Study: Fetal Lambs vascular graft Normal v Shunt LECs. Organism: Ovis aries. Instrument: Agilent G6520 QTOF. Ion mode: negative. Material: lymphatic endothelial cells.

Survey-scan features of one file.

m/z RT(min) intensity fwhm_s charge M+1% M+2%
350.845 3.56 9.4e2 25 - - -
156.955 3.56 8.5e2 21 - - -
395.391 3.56 8.4e2 16 - - -
188.938 3.57 1.3e3 12 - - -
323.009 3.57 1.3e3 8 - - -
397.226 3.57 1.3e3 18 - - -
158.919 3.57 1.2e3 20 - - -
402.970 3.57 1.0e3 19 - - -
280.999 3.57 8.5e2 9 - - -
204.910 3.57 8.1e2 37 - - -
867.004 3.59 1.0e3 100 - - -
258.918 3.59 8.6e2 35 - - -
279.163 3.61 1.3e3 15 - - -
445.184 3.61 1.1e3 7 - - -
201.116 3.61 1.1e3 10 - - -
441.246 3.61 9.2e2 23 - - -
251.146 3.62 1.1e3 15 - - -
249.150 3.62 1.0e3 17 - - -
194.984 3.62 7.9e2 9 - - -
353.339 3.64 1.1e3 18 - - -
434.876 3.64 9.0e2 10 - - -
130.992 3.66 1.3e3 66 - - -
353.342 3.66 1.2e3 7 - - -
396.842 3.66 9.5e2 20 - - -
264.930 3.66 8.2e2 19 - - -
280.236 3.69 1.5e3 55 - - -
305.215 3.69 1.5e3 9 - - -
323.006 3.69 1.1e3 8 - - -
381.372 3.69 1.0e3 20 - - -
286.973 3.69 9.8e2 9 - - -
297.247 3.69 9.3e2 12 - - -
544.962 3.69 9.0e2 19 - - -
330.982 3.69 8.4e2 7 - - -
380.974 3.69 8.3e2 5 - - -
367.358 3.71 1.6e3 21 1 35 -
249.975 3.71 1.2e3 34 - - -
202.027 3.71 1.1e3 9 - - -
440.853 3.71 1.0e3 62 - - -
342.962 3.71 1.0e3 6 - - -
295.228 3.71 1.0e3 9 - - -
